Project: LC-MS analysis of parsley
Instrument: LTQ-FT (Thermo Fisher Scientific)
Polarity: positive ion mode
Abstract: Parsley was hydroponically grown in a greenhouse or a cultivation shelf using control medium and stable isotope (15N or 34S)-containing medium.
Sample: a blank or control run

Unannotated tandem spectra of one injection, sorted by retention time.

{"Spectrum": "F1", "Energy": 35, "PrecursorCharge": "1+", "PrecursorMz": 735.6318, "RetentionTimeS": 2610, "mzs": [707.4788, 709.6240, 717.3474], "intensities": [35, 55, 100]}

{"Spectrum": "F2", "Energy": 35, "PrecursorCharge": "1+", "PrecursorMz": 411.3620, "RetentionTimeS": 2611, "mzs": [156.9138, 201.1971, 213.0826, 239.1571, 252.7833, 271.3246, 353.3627, 354.2401, 369.6901, 370.6505, 375.2888, 382.6612, 383.4245, 393.4459], "intensities": [9, 8, 6, 17, 18, 13, 8, 12, 12, 7, 8, 9, 18, 100]}

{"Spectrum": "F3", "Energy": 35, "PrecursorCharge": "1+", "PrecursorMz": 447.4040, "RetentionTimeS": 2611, "mzs": [255.1903, 296.3316, 313.2700, 315.2282, 371.2257, 389.2968, 402.2046, 403.0097, 411.0276, 416.2262, 429.1264, 444.9310], "intensities": [63, 12, 19, 11, 27, 12, 14, 32, 21, 17, 100, 14]}

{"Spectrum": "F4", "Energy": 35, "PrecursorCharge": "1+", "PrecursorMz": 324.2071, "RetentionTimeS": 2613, "mzs": [212.0989, 268.1595], "intensities": [3, 100]}

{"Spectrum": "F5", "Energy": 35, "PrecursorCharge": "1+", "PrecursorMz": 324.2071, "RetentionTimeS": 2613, "mzs": [268.1389, 269.1429], "intensities": [100, 51]}

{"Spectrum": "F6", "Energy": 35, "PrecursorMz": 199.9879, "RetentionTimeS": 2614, "mzs": [158.9384], "intensities": [100]}

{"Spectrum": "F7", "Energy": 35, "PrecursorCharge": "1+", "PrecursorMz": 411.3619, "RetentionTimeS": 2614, "mzs": [142.0137, 157.0915, 163.0669, 203.1104, 239.1408, 253.2902, 267.3298, 271.2948, 273.7593, 281.3379, 282.2991, 341.2383, 392.2316, 393.4471], "intensities": [11, 19, 30, 5, 7, 10, 6, 10, 5, 5, 6, 6, 6, 100]}

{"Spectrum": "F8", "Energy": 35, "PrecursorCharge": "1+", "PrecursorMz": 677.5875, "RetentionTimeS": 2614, "mzs": [317.3019, 456.1021, 533.3412, 591.4663, 630.8630, 631.5670, 642.6203, 649.2938, 658.5292], "intensities": [58, 91, 39, 39, 100, 28, 47, 97, 83]}

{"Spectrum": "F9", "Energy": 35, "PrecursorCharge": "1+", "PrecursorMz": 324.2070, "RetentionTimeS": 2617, "mzs": [212.1253, 268.1601, 269.1610, 307.2418], "intensities": [4, 100, 40, 4]}

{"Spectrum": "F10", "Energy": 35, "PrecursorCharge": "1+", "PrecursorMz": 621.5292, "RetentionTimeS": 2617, "mzs": [195.0443, 585.8122, 591.1984, 603.4932, 612.0870], "intensities": [59, 84, 70, 76, 100]}

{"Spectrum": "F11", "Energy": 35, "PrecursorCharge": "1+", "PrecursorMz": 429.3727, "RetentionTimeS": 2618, "mzs": [195.2393, 233.2686, 235.2873, 247.2483, 302.1170, 333.0643, 371.4473, 388.0499, 393.4266, 397.2486, 401.1696, 411.4070, 415.8180, 419.8961], "intensities": [6, 10, 8, 8, 6, 6, 14, 10, 42, 6, 17, 100, 7, 11]}

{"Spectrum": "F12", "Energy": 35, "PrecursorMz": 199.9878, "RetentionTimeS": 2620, "mzs": [158.9215, 182.0345], "intensities": [100, 6]}

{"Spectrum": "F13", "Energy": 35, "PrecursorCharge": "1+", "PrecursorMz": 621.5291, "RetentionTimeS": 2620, "mzs": [267.2231, 309.2951, 312.1219, 313.0946, 369.3525, 371.1617, 407.3362, 435.7004, 451.1946, 547.6796, 603.3897], "intensities": [21, 36, 60, 40, 49, 74, 30, 27, 55, 100, 57]}

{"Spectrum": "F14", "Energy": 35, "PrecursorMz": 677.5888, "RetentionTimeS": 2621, "mzs": [311.0601, 631.5797, 655.3720, 659.3708], "intensities": [43, 56, 100, 56]}

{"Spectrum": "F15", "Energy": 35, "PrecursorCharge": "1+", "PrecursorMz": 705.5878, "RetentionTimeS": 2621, "mzs": [264.8614, 310.8786], "intensities": [100, 27]}

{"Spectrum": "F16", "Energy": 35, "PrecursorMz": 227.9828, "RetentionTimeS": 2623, "mzs": [186.9157, 209.2427], "intensities": [100, 5]}

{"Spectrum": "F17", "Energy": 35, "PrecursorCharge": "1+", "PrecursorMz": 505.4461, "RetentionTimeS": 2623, "mzs": [221.2141, 222.9824, 254.9102, 312.1365, 313.0663, 371.3653, 385.2913, 407.2247, 437.0327, 447.5468, 482.4510, 487.6756, 494.3067], "intensities": [50, 28, 100, 53, 96, 76, 61, 54, 40, 42, 86, 82, 32]}

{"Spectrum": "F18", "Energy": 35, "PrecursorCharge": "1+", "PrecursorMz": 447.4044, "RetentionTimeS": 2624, "mzs": [192.9505, 203.1305, 209.1001, 254.9693, 279.8654, 297.3558, 313.2903, 378.9674, 388.8143, 402.9562, 411.1271, 428.1942, 429.3764, 430.4968], "intensities": [8, 21, 21, 52, 12, 22, 25, 14, 16, 8, 35, 47, 100, 25]}

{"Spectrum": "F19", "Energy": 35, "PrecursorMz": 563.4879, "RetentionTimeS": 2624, "mzs": [254.8860, 309.3466, 311.2509, 313.0184, 371.3386, 447.5259, 483.7834, 487.0468, 516.3701, 517.2513, 534.9921, 542.0372], "intensities": [98, 33, 73, 100, 30, 30, 30, 46, 32, 30, 33, 96]}

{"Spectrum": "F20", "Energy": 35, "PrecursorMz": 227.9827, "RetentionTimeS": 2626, "mzs": [186.9398, 209.0359, 210.0554], "intensities": [100, 5, 9]}

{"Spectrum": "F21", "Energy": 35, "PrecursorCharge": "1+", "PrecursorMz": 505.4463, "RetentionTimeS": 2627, "mzs": [254.9356, 313.2414, 331.1940, 371.4318, 373.4207, 444.0402, 459.1069, 469.3716, 477.6811, 487.1968, 496.3106], "intensities": [28, 100, 14, 13, 11, 15, 25, 15, 14, 42, 14]}

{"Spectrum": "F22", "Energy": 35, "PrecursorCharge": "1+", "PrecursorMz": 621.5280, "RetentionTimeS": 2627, "mzs": [208.1914, 254.0043, 313.3531, 371.3683, 557.3996, 576.5038, 577.2944, 603.3397, 609.1100, 612.7449], "intensities": [25, 29, 28, 48, 32, 28, 49, 31, 100, 58]}

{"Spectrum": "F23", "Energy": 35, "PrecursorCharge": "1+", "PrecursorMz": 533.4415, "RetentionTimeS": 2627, "mzs": [235.9175, 341.2103, 503.6095, 509.8264, 510.6959, 515.1622, 516.1432, 524.3651], "intensities": [71, 64, 83, 67, 59, 78, 53, 100]}

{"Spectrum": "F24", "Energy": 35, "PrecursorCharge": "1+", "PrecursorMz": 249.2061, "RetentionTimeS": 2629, "mzs": [101.0103, 114.9312, 116.9770, 173.0409, 174.9302, 193.0463, 220.8800, 230.9056], "intensities": [5, 28, 11, 100, 8, 8, 3, 12]}

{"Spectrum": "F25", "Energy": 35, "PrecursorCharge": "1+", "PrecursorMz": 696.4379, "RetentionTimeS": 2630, "mzs": [309.3705, 397.0443, 599.5133, 635.3997, 679.3715], "intensities": [7, 4, 4, 4, 100]}

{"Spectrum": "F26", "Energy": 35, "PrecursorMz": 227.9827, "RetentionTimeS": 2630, "mzs": [185.1846, 186.9766, 210.0517, 211.1433], "intensities": [3, 100, 6, 4]}

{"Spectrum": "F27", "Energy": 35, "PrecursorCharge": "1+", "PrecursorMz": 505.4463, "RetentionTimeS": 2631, "mzs": [249.9157, 254.2862, 255.2670, 311.1374, 313.0491, 407.1726, 439.8285, 446.8669, 460.3702, 462.2763, 478.1772, 487.2932], "intensities": [29, 33, 74, 53, 57, 100, 24, 70, 58, 43, 24, 50]}

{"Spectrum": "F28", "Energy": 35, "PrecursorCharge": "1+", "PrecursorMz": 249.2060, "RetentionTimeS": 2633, "mzs": [100.8913, 114.9541, 116.8991, 173.0329, 174.8410, 193.2203, 203.0103, 207.8931, 231.1158], "intensities": [5, 34, 13, 100, 5, 5, 6, 4, 19]}

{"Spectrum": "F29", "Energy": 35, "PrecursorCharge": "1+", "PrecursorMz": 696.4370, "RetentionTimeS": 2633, "mzs": [325.8615, 397.1689, 612.3621, 622.4303, 661.1000, 679.4188], "intensities": [3, 6, 4, 4, 3, 100]}

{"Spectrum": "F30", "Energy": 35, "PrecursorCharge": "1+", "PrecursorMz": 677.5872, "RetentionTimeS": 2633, "mzs": [454.9441, 502.0044, 587.9451, 589.7023, 605.2478, 649.3688, 659.3741], "intensities": [100, 37, 66, 71, 37, 37, 50]}

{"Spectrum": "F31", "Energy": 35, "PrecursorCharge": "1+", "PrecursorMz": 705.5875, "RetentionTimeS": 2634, "mzs": [687.0054, 687.7587, 694.2095], "intensities": [19, 100, 57]}

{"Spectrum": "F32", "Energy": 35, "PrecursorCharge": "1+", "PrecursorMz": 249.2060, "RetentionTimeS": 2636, "mzs": [100.9530, 114.9608, 116.9667, 132.8900, 172.9759, 174.9321, 207.9829, 231.0667], "intensities": [9, 38, 14, 3, 100, 8, 4, 13]}

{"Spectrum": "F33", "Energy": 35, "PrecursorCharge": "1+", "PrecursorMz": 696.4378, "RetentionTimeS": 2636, "mzs": [309.1655, 353.1302, 415.2419, 510.1586, 560.6548, 564.0924, 598.2908, 614.7994, 634.7288, 648.5639, 661.2697, 678.0995, 679.1965, 679.8270], "intensities": [3, 4, 3, 4, 4, 4, 7, 9, 5, 5, 3, 13, 100, 20]}

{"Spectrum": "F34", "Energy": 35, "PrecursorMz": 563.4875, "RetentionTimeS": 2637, "mzs": [255.0801, 291.3083, 313.2458, 370.8121, 447.0572, 451.1928, 465.6644, 503.4394, 513.1719, 526.3566, 540.1229, 544.3676, 545.4151, 546.1701], "intensities": [18, 82, 76, 25, 29, 18, 27, 22, 31, 25, 35, 29, 100, 22]}

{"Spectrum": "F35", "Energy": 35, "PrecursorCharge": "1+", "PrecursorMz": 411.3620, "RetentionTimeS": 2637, "mzs": [157.1080, 163.1801, 179.0021, 189.1936, 197.2338, 200.9859, 234.1324, 253.1481, 257.2706, 310.2580, 351.1894, 369.6575, 393.2800, 396.1290], "intensities": [17, 8, 9, 7, 9, 12, 7, 7, 7, 13, 7, 6, 100, 9]}

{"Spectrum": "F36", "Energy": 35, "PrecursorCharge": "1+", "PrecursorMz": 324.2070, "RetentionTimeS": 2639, "mzs": [212.1429, 268.1730], "intensities": [3, 100]}

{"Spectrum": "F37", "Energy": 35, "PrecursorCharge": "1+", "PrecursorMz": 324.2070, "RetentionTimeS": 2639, "mzs": [212.1463, 268.1325, 269.1450, 307.1935], "intensities": [3, 100, 49, 4]}

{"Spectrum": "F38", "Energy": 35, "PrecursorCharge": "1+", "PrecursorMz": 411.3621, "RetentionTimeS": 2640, "mzs": [134.8982, 142.1683, 197.1877, 201.0127, 207.2211, 253.1296, 271.3209, 295.3507, 353.2824, 369.8647, 373.1588, 383.4474, 393.1872, 393.7884], "intensities": [11, 14, 17, 11, 12, 18, 12, 12, 11, 13, 9, 10, 100, 11]}

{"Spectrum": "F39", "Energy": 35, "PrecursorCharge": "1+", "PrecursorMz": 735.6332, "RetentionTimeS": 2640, "mzs": [311.3103, 342.2961, 385.2253, 668.0432, 709.1065, 716.6292, 725.9775], "intensities": [30, 39, 30, 44, 100, 32, 31]}

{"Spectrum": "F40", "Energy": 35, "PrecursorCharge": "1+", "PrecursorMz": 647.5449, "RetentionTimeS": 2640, "mzs": [392.9699, 549.2851, 601.9456, 619.3622, 624.8917, 628.6856, 629.3645], "intensities": [31, 41, 24, 100, 86, 29, 24]}

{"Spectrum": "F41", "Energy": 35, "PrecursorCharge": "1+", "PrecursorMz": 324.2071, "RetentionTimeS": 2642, "mzs": [212.1275, 268.1791], "intensities": [3, 100]}

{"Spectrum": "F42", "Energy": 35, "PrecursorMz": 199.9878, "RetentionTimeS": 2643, "mzs": [158.9446, 171.0173, 182.0896], "intensities": [100, 3, 7]}

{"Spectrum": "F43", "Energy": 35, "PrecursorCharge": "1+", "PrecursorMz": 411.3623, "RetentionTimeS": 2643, "mzs": [143.1349, 161.1691, 175.0938, 189.0437, 191.1043, 201.0624, 205.1117, 213.2720, 225.1866, 271.1440, 351.3492, 390.3739, 391.0535, 393.3900], "intensities": [6, 6, 10, 13, 9, 9, 7, 7, 6, 15, 7, 8, 7, 100]}

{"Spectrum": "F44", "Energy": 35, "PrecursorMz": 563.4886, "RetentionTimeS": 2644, "mzs": [209.1625, 255.1690, 312.3763, 313.3074, 325.7534, 370.2028, 382.1005, 421.0525, 458.4203, 473.0165, 485.0379, 533.4701, 545.0118, 545.7372], "intensities": [12, 17, 18, 58, 14, 24, 18, 21, 27, 39, 14, 20, 100, 64]}

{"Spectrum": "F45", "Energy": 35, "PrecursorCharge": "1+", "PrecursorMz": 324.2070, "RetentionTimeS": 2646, "mzs": [212.0985, 268.2115], "intensities": [4, 100]}

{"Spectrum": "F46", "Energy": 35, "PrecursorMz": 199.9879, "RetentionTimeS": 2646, "mzs": [158.8966, 182.1164], "intensities": [100, 6]}

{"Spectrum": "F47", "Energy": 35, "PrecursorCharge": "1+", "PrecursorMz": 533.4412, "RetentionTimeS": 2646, "mzs": [301.2836, 357.7048, 480.3367, 486.8382, 503.9734, 509.9164, 530.2283], "intensities": [22, 27, 100, 60, 20, 45, 28]}

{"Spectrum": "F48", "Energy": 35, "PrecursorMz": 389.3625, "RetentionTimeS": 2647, "mzs": [126.8957, 167.1211, 227.0782, 255.2197, 259.0045, 313.3524, 341.1167, 343.1852, 344.1344, 345.9320, 371.0628, 372.2299, 380.3132], "intensities": [11, 9, 13, 31, 12, 38, 13, 16, 9, 9, 100, 10, 18]}

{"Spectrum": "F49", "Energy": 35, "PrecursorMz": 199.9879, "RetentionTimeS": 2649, "mzs": [158.9156, 182.0622], "intensities": [100, 6]}

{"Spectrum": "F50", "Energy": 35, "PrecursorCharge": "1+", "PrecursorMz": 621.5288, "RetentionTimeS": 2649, "mzs": [290.9091, 313.3396, 369.9330, 513.4698, 523.2849, 534.0214, 563.4059, 574.7426, 585.1335, 601.3309, 603.4117], "intensities": [36, 66, 57, 54, 24, 51, 30, 43, 97, 51, 100]}

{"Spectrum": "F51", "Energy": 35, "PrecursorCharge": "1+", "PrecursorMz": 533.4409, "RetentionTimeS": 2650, "mzs": [310.3483, 339.1607, 340.8067, 411.7129, 461.7749, 470.3812, 475.1783, 476.7130, 487.5779, 493.2138, 512.4429, 514.2555, 515.2843, 523.6800], "intensities": [34, 53, 32, 19, 32, 45, 28, 20, 55, 25, 21, 21, 56, 100]}

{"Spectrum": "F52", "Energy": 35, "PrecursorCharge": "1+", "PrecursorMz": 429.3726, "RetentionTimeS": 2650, "mzs": [199.0507, 273.2278, 288.2596, 295.2427, 315.3080, 323.2405, 327.2322, 356.6929, 369.3996, 385.1465, 393.4447, 410.6711, 411.4415, 419.8375], "intensities": [4, 4, 4, 4, 4, 5, 7, 6, 12, 5, 12, 16, 100, 8]}

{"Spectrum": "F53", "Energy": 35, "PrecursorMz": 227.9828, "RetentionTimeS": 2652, "mzs": [186.8851, 209.1148, 210.0770], "intensities": [100, 9, 11]}

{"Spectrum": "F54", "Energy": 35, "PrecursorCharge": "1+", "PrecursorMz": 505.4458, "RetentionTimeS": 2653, "mzs": [174.8485, 177.9480, 213.0596, 223.2423, 255.1925, 313.1465, 425.4586, 464.1448, 487.1226, 488.1060, 496.1397], "intensities": [13, 11, 16, 14, 23, 90, 28, 31, 46, 100, 28]}

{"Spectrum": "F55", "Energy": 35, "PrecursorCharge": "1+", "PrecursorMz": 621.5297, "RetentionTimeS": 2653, "mzs": [313.2382, 401.8502, 411.4114, 416.2537, 447.2693, 575.1317, 575.9102, 592.4431, 595.9081, 603.1875, 609.9159], "intensities": [100, 83, 33, 71, 48, 37, 67, 97, 45, 85, 71]}

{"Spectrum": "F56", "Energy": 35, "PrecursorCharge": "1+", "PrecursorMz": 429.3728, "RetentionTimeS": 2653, "mzs": [123.0380, 163.0786, 175.1945, 217.0769, 231.1795, 247.1870, 261.2585, 271.2003, 275.1017, 289.1853, 331.1801, 371.2017, 393.3574, 411.4030], "intensities": [6, 5, 5, 12, 8, 17, 9, 6, 8, 17, 5, 16, 55, 100]}

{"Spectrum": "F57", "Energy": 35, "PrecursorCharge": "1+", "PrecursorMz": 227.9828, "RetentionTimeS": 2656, "mzs": [186.8931, 209.0840, 210.0630], "intensities": [100, 9, 7]}

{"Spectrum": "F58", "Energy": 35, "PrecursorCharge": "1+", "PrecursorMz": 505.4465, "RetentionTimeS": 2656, "mzs": [255.2972, 313.1878, 369.3467, 370.9649, 447.1560, 456.7001, 463.7447, 470.4627, 476.6795, 482.9740, 484.3174, 487.6578, 488.4600], "intensities": [29, 100, 16, 56, 48, 13, 29, 19, 33, 15, 18, 35, 34]}

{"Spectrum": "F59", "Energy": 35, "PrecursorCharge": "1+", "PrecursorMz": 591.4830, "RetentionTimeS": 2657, "mzs": [283.1608, 309.3647, 341.3131, 366.9998, 514.2833, 544.7148, 553.8853, 573.3492], "intensities": [14, 100, 11, 15, 29, 9, 23, 46]}

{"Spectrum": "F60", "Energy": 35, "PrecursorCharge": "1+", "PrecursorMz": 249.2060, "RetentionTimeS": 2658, "mzs": [114.9105, 116.8840, 158.9521, 173.0286, 175.0702, 207.9894, 231.1556], "intensities": [36, 6, 5, 100, 12, 6, 10]}

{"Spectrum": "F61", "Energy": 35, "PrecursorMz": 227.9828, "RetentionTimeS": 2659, "mzs": [169.1344, 186.9149, 209.1640, 210.2588], "intensities": [4, 100, 7, 4]}

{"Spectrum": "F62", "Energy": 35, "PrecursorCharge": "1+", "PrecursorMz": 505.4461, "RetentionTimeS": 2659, "mzs": [194.0059, 196.9924, 268.1033, 284.1499, 312.3258, 370.9240, 374.3536, 401.3539, 461.3449, 464.0438, 475.3446, 477.2957, 487.2300, 488.3839], "intensities": [27, 66, 29, 32, 29, 39, 82, 46, 39, 74, 34, 47, 54, 100]}

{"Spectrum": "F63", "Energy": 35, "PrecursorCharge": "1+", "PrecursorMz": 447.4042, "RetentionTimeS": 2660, "mzs": [130.0095, 156.0322, 164.8799, 213.1958, 254.9794, 342.8324, 347.8610, 390.7128, 393.4615, 408.9828, 411.2829, 415.8670, 429.3437, 445.8778], "intensities": [16, 20, 12, 11, 46, 23, 25, 11, 18, 12, 51, 12, 100, 13]}

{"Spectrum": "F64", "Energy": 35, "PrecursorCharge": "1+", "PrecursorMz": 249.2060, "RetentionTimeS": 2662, "mzs": [101.0556, 114.9337, 116.9328, 173.0466, 174.9678, 203.1535, 207.9726, 220.9668, 230.9611], "intensities": [4, 29, 11, 100, 6, 7, 5, 4, 15]}

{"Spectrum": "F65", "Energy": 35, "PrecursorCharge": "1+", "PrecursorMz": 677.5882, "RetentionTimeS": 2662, "mzs": [612.9944, 619.3192, 638.1225, 656.9809, 668.9313], "intensities": [79, 96, 53, 67, 100]}

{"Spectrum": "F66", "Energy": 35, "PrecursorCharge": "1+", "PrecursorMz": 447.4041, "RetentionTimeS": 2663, "mzs": [191.2467, 197.1056, 255.1521, 263.2303, 271.1082, 313.1064, 355.0965, 389.1913, 390.3446, 393.4011, 401.7477, 406.0440, 411.4499, 429.2597], "intensities": [7, 11, 11, 9, 8, 26, 8, 12, 9, 16, 6, 14, 29, 100]}

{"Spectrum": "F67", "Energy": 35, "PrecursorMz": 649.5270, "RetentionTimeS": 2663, "mzs": [221.0916, 232.8842, 283.0028, 309.0769, 323.2820, 415.3535, 533.9899, 610.5595, 619.1393, 621.8955], "intensities": [85, 59, 94, 49, 95, 59, 44, 49, 100, 50]}

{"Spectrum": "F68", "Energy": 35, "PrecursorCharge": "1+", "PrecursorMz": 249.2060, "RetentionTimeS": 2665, "mzs": [100.8541, 114.9508, 116.9414, 172.9412, 174.9297, 202.9852, 231.0465], "intensities": [9, 29, 20, 100, 10, 5, 16]}

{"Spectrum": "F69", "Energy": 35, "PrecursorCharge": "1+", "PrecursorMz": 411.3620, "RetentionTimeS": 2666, "mzs": [135.0232, 137.0943, 147.1351, 156.8159, 171.2065, 175.2091, 252.1920, 253.1911, 275.0320, 299.3523, 323.3087, 352.3132, 368.9853, 393.3774], "intensities": [10, 9, 16, 10, 10, 9, 10, 14, 19, 16, 10, 10, 20, 100]}

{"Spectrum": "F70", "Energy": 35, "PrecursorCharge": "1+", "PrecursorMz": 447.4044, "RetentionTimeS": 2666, "mzs": [293.0405, 297.2528, 313.3278, 366.2440, 370.3237, 401.7564, 411.3087, 419.1906, 429.3611], "intensities": [11, 9, 25, 9, 9, 14, 33, 18, 100]}

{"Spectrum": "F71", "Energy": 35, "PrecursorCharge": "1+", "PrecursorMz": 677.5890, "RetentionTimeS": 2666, "mzs": [311.0139, 313.1000, 353.7578, 369.4216, 471.2197, 590.2924, 618.1969, 631.2283, 653.5456, 659.6628, 668.6286], "intensities": [100, 19, 19, 16, 11, 29, 34, 32, 16, 28, 24]}

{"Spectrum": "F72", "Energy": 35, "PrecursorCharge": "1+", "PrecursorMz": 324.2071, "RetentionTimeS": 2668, "mzs": [268.1651], "intensities": [100]}

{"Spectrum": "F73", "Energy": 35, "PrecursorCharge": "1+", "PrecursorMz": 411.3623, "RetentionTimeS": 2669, "mzs": [147.0849, 157.0444, 159.1688, 172.9066, 227.2285, 285.2129, 310.2237, 341.2040, 348.0108, 365.3633, 370.9386, 375.6911, 383.4298, 393.3159], "intensities": [9, 28, 11, 16, 12, 20, 24, 15, 10, 26, 10, 9, 20, 100]}

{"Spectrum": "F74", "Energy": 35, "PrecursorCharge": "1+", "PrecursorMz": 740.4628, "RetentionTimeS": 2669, "mzs": [249.2287, 309.2462, 313.1583, 441.0997, 699.0262, 704.2061, 722.9531, 723.5916], "intensities": [5, 6, 9, 7, 11, 7, 22, 100]}

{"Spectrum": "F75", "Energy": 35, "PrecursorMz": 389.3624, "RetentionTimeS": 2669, "mzs": [174.9303, 248.9209, 254.8432, 275.8363, 297.0466, 297.7396, 313.1175, 325.8994, 331.3911, 343.1854, 358.1815, 365.0207, 371.1796, 372.3652], "intensities": [5, 5, 27, 7, 7, 7, 44, 5, 6, 19, 5, 9, 100, 11]}

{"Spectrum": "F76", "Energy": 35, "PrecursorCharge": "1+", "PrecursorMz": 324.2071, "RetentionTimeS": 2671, "mzs": [268.1440], "intensities": [100]}

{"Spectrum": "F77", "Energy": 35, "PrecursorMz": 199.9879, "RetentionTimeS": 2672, "mzs": [158.8873], "intensities": [100]}

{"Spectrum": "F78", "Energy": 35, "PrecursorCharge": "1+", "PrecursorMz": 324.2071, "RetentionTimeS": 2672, "mzs": [268.1141, 269.1553, 307.0509], "intensities": [100, 50, 3]}

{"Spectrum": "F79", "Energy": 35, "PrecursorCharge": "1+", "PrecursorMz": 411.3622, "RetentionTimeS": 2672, "mzs": [130.8834, 142.1640, 144.9135, 163.2040, 213.0834, 218.9171, 225.2106, 309.3816, 313.2419, 337.2861, 369.9261, 370.9430, 393.3615, 396.7644], "intensities": [17, 9, 23, 9, 10, 10, 10, 9, 9, 10, 32, 14, 100, 9]}

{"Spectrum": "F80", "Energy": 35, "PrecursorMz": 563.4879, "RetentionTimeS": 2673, "mzs": [255.1444, 313.2325, 343.1021, 366.7462, 465.3484, 480.0834, 515.8748, 531.0222, 539.6962], "intensities": [8, 100, 15, 11, 7, 22, 10, 9, 10]}

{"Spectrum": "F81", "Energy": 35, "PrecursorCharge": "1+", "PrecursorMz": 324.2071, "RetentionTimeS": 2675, "mzs": [212.1088, 268.1188], "intensities": [4, 100]}

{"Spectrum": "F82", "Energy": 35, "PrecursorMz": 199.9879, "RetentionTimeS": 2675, "mzs": [158.9303, 181.9841], "intensities": [100, 5]}

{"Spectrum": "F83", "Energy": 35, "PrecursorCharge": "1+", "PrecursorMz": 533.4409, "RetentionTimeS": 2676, "mzs": [282.9853, 340.9208, 375.1907, 398.4023, 399.1292, 431.2339, 443.1498, 488.0767, 503.3848, 505.5829, 515.3843], "intensities": [30, 27, 30, 64, 30, 58, 25, 25, 30, 23, 100]}

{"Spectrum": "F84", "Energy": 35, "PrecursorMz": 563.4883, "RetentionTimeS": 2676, "mzs": [251.2516, 254.8783, 313.0072, 323.3718, 325.3586, 388.0638, 435.3306, 503.4520, 528.9421, 545.8757], "intensities": [14, 60, 100, 14, 10, 12, 16, 22, 21, 31]}

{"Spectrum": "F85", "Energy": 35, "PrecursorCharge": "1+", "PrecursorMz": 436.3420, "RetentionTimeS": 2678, "mzs": [235.1732, 335.8824, 376.1986, 391.0115, 419.2854], "intensities": [3, 3, 3, 100, 7]}

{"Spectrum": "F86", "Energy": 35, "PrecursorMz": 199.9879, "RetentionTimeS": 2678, "mzs": [158.9208], "intensities": [100]}

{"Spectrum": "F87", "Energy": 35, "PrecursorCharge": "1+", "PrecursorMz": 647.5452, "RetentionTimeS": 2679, "mzs": [235.0258, 374.2375, 480.9697, 493.4332, 575.6516, 629.1398, 637.3289], "intensities": [21, 24, 21, 24, 30, 100, 21]}

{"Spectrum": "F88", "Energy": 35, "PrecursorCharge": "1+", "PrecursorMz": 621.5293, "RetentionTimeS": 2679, "mzs": [255.1365, 310.8746, 370.9120, 504.3005, 506.2075, 564.3366, 591.5278, 603.5668, 612.5780], "intensities": [37, 18, 22, 29, 66, 39, 51, 100, 64]}

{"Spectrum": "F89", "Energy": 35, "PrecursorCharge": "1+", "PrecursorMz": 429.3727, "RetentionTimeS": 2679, "mzs": [161.1506, 173.1390, 287.1804, 315.3774, 331.3655, 333.1986, 371.3371, 383.3683, 387.9665, 393.3040, 397.3526, 399.3935, 411.3750, 412.4404], "intensities": [11, 7, 8, 11, 13, 10, 5, 8, 6, 30, 6, 5, 100, 13]}

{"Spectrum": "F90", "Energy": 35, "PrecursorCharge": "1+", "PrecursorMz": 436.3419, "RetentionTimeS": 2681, "mzs": [318.2913, 373.1517, 376.9234, 390.9530, 392.4651, 394.8963, 414.0320, 418.2917, 419.4510, 426.8578], "intensities": [3, 5, 4, 100, 7, 4, 3, 10, 9, 4]}

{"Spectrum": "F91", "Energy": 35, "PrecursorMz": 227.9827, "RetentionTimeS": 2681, "mzs": [181.1026, 186.9538, 209.2242, 210.0312], "intensities": [4, 100, 12, 10]}
